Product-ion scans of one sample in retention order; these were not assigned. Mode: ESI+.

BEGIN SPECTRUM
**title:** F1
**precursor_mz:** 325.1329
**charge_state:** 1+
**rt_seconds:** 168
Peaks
140.0708[30]
164.0934[28]
165.0957[21]
261.0778[20]
293.1151[19]
307.0863[29]
307.1236[33]
307.1648[24]
308.1865[19]
325.1309[100]
END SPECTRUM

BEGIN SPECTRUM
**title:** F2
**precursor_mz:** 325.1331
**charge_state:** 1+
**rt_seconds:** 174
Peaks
140.0710[27]
173.0968[16]
175.0759[15]
191.0708[16]
201.0917[15]
247.0610[16]
281.1498[15]
293.1133[20]
307.1223[34]
325.1304[100]
END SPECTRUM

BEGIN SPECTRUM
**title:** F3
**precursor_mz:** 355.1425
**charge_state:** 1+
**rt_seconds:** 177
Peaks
99.0447[43]
155.1436[50]
172.0966[100]
198.1853[71]
259.0620[39]
277.0725[43]
277.1085[47]
291.1248[39]
319.1201[57]
337.1299[68]
END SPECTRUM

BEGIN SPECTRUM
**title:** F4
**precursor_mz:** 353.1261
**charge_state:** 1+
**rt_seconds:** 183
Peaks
187.0754[31]
205.0501[29]
229.0854[31]
233.0450[57]
247.0981[27]
275.0556[32]
289.1080[30]
321.1062[27]
335.1155[47]
353.1231[100]
END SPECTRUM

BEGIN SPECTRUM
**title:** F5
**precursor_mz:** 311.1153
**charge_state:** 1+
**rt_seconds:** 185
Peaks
133.0651[86]
187.1116[67]
191.0700[62]
205.0860[67]
219.0638[68]
233.0794[74]
275.0962[63]
275.1238[63]
293.1030[100]
293.1398[63]
END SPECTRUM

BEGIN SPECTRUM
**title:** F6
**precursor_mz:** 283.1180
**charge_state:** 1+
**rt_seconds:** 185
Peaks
135.0807[37]
177.0913[58]
191.1071[40]
205.0852[63]
219.1013[51]
237.1110[37]
247.0968[41]
247.1333[37]
265.1060[48]
283.1148[100]
END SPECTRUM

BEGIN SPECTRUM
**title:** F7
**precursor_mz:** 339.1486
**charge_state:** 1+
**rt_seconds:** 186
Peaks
173.0965[59]
201.0917[74]
219.0648[59]
261.0745[55]
275.0920[56]
275.1265[58]
303.1236[74]
307.1301[68]
321.1004[67]
321.1362[100]
END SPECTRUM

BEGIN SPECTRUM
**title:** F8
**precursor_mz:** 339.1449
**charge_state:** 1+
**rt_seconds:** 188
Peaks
201.0902[27]
215.1066[29]
233.0807[27]
247.0945[26]
257.1182[26]
275.1287[30]
303.1252[28]
321.0992[37]
321.1354[41]
339.1428[100]
END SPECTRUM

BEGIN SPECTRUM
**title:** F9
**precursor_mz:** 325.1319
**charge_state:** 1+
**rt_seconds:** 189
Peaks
157.0864[35]
173.0963[36]
187.1121[37]
201.0920[38]
219.0651[32]
247.0947[36]
261.1132[39]
289.1084[42]
307.1202[61]
325.1279[100]
END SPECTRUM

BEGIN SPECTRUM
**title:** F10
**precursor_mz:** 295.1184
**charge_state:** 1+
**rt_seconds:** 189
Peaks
124.0761[41]
147.0806[34]
175.0753[40]
189.0912[52]
203.1065[37]
217.0849[46]
231.1010[46]
249.1115[39]
277.1098[54]
295.1222[100]
END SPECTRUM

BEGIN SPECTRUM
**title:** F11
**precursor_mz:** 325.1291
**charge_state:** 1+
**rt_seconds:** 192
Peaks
173.0964[40]
191.0703[34]
201.0912[41]
205.0858[37]
215.1067[37]
219.1012[44]
247.0968[55]
261.1132[46]
307.1200[62]
325.1265[100]
END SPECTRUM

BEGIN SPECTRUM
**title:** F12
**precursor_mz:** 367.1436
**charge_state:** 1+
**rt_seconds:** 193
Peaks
215.1076[26]
243.1010[30]
289.0726[28]
289.1126[27]
303.1243[31]
317.1121[41]
331.1196[41]
335.1215[54]
349.1324[58]
367.1394[100]
END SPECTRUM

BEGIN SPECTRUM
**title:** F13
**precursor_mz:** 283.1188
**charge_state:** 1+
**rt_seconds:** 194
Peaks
135.0807[44]
163.0751[50]
177.0911[70]
191.1065[49]
195.1020[51]
205.0861[62]
219.1019[69]
247.0964[46]
265.1092[70]
283.1167[100]
END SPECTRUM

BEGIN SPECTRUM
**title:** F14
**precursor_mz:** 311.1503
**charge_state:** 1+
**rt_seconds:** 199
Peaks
173.0960[54]
187.1125[58]
191.0701[55]
205.0865[74]
219.1014[55]
233.0813[66]
247.1328[52]
293.1026[72]
293.1397[77]
311.1472[100]
END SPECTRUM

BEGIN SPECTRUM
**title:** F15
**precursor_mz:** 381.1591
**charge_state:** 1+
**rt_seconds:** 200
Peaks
175.0763[22]
285.1139[26]
303.0875[28]
303.1261[30]
317.1398[37]
345.1367[29]
349.0972[24]
349.1386[26]
363.1473[30]
381.1537[100]
END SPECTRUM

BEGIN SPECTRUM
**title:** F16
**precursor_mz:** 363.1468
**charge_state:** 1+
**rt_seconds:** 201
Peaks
211.1124[16]
257.0828[16]
257.1184[20]
285.1158[21]
299.1284[22]
327.1247[18]
331.1281[24]
345.0950[24]
345.1378[34]
363.1473[100]
END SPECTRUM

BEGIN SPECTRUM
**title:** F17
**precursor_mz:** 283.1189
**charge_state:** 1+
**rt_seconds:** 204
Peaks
163.0755[68]
177.0916[82]
205.0860[89]
219.1018[58]
219.1379[62]
223.0954[60]
247.1332[60]
265.1076[69]
265.1437[65]
283.1166[100]
END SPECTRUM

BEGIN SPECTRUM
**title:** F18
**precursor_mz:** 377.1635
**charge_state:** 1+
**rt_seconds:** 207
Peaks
219.1145[24]
253.1228[11]
271.1333[11]
313.1446[16]
341.1395[11]
345.1036[11]
345.1443[13]
359.1177[13]
359.1494[17]
377.1673[100]
END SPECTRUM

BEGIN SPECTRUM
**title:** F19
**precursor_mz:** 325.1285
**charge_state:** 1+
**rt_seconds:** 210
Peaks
173.0965[62]
201.0913[73]
205.0857[62]
219.0655[82]
219.1014[88]
229.0865[57]
247.0965[92]
261.1128[59]
307.1184[73]
325.1272[100]
END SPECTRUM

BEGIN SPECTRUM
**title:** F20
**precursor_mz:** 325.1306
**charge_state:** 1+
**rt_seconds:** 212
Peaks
173.0966[53]
201.0910[53]
205.0860[58]
219.1017[67]
229.0863[52]
229.1221[51]
247.0966[93]
261.1131[54]
307.1182[73]
325.1271[100]
END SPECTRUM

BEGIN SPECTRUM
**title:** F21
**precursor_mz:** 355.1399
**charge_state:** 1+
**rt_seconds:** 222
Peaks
165.0548[80]
189.0916[56]
217.0864[67]
224.0378[78]
231.1016[64]
277.1079[70]
296.0952[100]
305.1031[51]
337.1253[87]
355.1349[84]
END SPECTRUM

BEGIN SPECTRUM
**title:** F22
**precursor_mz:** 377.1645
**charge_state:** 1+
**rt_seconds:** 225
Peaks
99.0445[20]
239.1077[19]
257.1179[22]
271.1343[23]
299.1294[26]
313.1449[25]
331.1559[24]
345.0972[20]
359.1509[49]
377.1605[100]
END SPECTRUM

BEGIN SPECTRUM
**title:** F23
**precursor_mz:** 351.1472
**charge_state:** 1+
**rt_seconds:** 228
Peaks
227.1072[32]
231.1016[37]
245.1170[35]
273.1130[51]
287.1289[34]
291.1242[31]
315.1599[31]
333.1343[45]
333.1707[31]
351.1440[100]
END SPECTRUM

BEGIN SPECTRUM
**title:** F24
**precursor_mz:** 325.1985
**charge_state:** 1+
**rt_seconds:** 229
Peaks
159.1170[44]
187.1120[69]
191.1068[43]
203.1434[47]
205.1226[100]
215.1068[47]
219.1015[56]
233.1174[85]
247.0966[62]
251.1277[49]
END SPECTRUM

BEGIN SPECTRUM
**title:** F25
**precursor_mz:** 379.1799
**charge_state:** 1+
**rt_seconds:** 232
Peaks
227.1067[44]
241.1220[48]
255.1385[44]
283.1339[43]
301.1088[42]
301.1442[56]
333.1704[44]
343.1547[60]
361.1656[77]
379.1754[100]
END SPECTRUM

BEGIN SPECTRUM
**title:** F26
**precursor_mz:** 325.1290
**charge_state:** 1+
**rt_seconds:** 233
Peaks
187.0758[62]
187.1123[77]
205.0863[73]
219.1019[69]
233.0812[70]
233.1172[71]
247.0972[100]
247.1337[79]
307.1550[64]
325.1268[78]
END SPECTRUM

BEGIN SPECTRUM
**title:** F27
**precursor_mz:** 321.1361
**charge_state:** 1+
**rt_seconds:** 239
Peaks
173.0963[35]
201.0913[36]
215.1069[41]
229.1222[32]
243.1022[42]
243.1386[32]
261.1131[46]
303.1234[38]
303.1602[42]
321.1331[100]
END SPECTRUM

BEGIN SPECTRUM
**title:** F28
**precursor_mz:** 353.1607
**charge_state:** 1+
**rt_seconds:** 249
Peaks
173.0962[87]
215.1069[96]
229.1223[82]
233.1172[73]
243.1019[74]
261.1124[82]
275.1285[93]
321.1337[77]
335.1494[71]
353.1575[100]
END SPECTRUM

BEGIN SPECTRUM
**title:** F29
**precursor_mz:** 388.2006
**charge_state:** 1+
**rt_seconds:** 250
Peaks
201.0918[51]
233.1180[57]
261.1127[78]
275.1286[61]
279.1234[54]
293.1388[83]
321.1339[98]
339.1074[74]
339.1448[100]
353.1595[76]
END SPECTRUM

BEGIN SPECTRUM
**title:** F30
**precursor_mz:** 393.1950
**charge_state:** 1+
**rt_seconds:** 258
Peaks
227.1063[56]
241.1230[51]
255.1388[53]
297.1490[65]
301.1443[48]
315.1593[68]
343.1556[56]
361.1658[79]
375.1810[64]
393.1913[100]
END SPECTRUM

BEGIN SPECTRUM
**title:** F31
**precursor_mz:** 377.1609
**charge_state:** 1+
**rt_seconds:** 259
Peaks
157.1012[30]
257.1171[34]
271.1336[32]
285.1488[28]
299.1283[40]
299.1651[35]
345.1349[38]
359.1489[36]
359.1868[37]
377.1581[100]
END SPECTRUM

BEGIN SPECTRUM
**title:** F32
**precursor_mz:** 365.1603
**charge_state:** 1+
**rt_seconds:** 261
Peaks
213.0919[41]
227.1072[46]
245.1175[46]
259.1326[41]
273.1127[42]
287.1286[62]
305.1391[41]
333.1344[51]
347.1861[45]
365.1582[100]
END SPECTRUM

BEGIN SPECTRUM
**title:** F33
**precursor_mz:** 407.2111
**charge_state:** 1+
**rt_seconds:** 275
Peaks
119.0858[59]
135.0809[63]
159.0804[58]
173.0956[58]
227.1075[62]
241.1220[62]
255.1390[56]
329.1755[57]
389.1962[61]
407.2083[100]
END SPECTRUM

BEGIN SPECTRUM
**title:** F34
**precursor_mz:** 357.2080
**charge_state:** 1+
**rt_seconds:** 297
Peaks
107.0859[37]
187.1121[48]
205.1226[42]
215.1072[47]
241.1370[40]
297.1490[49]
325.1443[40]
339.1608[41]
339.1943[38]
357.2074[100]
END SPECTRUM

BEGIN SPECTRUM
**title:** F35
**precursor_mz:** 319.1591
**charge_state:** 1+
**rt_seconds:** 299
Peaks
151.0757[94]
185.0963[67]
199.1120[94]
227.1067[66]
241.1227[76]
259.1331[100]
259.1698[65]
287.1276[86]
287.1660[64]
301.1804[80]
END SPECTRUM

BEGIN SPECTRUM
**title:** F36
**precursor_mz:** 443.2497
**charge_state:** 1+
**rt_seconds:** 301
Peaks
95.0499[66]
95.0862[70]
107.0862[79]
119.0861[75]
121.1019[100]
123.0811[64]
133.1013[100]
135.0809[72]
173.0965[68]
411.1784[64]
END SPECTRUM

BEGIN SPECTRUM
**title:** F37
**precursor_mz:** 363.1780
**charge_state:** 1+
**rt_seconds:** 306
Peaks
133.1015[43]
211.1121[43]
229.1224[44]
243.1385[45]
271.1673[43]
285.1491[47]
285.1855[48]
331.1540[53]
345.2065[54]
363.1790[100]
END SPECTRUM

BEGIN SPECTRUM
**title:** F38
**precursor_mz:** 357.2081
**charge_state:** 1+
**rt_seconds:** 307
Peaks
95.0863[26]
107.0861[22]
133.1011[30]
135.0811[23]
283.1337[27]
297.1488[55]
325.1430[31]
339.1590[27]
339.1966[27]
357.2066[100]
END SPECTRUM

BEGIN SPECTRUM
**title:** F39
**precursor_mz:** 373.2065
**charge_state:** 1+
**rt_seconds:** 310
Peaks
81.0706[46]
121.0653[44]
161.0966[44]
281.1180[50]
295.1692[69]
299.1287[44]
313.1501[69]
313.1745[69]
341.1750[100]
355.1909[64]
END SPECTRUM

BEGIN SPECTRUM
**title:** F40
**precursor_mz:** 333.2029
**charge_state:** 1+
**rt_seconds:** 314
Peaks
157.1018[41]
185.1328[45]
213.1274[55]
241.1232[49]
255.1389[51]
255.1740[49]
273.1487[59]
301.1439[64]
315.1959[70]
333.2065[100]
END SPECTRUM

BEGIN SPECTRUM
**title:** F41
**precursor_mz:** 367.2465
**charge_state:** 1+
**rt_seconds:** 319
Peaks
107.0861[22]
119.0860[22]
121.1016[19]
145.1014[16]
159.1171[18]
187.1124[17]
215.1077[19]
215.1441[19]
317.1756[19]
367.2455[100]
END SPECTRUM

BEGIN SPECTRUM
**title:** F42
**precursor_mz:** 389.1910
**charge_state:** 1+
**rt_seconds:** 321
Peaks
107.0861[24]
119.0860[30]
123.0809[23]
311.1643[29]
329.1758[24]
339.1968[24]
357.1691[31]
357.2077[42]
371.2229[22]
389.1944[100]
END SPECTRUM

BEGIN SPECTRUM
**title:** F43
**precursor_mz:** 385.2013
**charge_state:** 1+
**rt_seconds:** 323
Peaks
81.0706[13]
107.0861[13]
135.0810[13]
145.1015[12]
149.0963[14]
325.1808[16]
353.1746[14]
367.1906[14]
367.2288[15]
385.1997[100]
END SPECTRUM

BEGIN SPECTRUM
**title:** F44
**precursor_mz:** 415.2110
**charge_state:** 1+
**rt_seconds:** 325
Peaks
95.0861[10]
107.0862[11]
109.1017[10]
119.0859[100]
133.1017[11]
135.0807[12]
355.1902[9]
383.1859[11]
397.2008[12]
415.2071[57]
END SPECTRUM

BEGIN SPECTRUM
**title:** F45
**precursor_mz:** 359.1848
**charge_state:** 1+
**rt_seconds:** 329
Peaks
121.1015[30]
133.1015[36]
225.1275[21]
281.1537[21]
299.1650[23]
309.1855[24]
327.1601[34]
327.1965[26]
341.2110[28]
359.1836[100]
END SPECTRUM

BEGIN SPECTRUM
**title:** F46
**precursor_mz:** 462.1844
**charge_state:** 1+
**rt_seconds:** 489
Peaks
81.0707[2]
83.0862[3]
95.0862[3]
97.1018[2]
280.2639[14]
312.2900[23]
320.2564[76]
334.2719[100]
END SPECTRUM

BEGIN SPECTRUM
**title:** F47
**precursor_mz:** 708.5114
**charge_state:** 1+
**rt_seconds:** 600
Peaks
383.1403[28]
439.2044[50]
495.2664[100]
551.3295[49]
607.3922[56]
663.4545[32]
END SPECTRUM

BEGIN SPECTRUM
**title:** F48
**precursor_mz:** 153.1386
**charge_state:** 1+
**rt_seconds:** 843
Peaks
79.9972[2]
89.0026[22]
98.0078[5]
100.0148[1]
101.0118[3]
112.0184[4]
117.9599[8]
135.9703[4]
140.9757[2]
153.1387[100]
END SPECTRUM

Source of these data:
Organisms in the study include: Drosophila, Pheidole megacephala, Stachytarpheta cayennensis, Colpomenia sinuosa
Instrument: Q Exactive
Sample: method: C18 reverse phase, positive mode, Q Exactive; extract: methanol (100%); latitude and longitude as deposited: 21.63 N, 158.04 W; material: seawater dissolved organic matter
Study: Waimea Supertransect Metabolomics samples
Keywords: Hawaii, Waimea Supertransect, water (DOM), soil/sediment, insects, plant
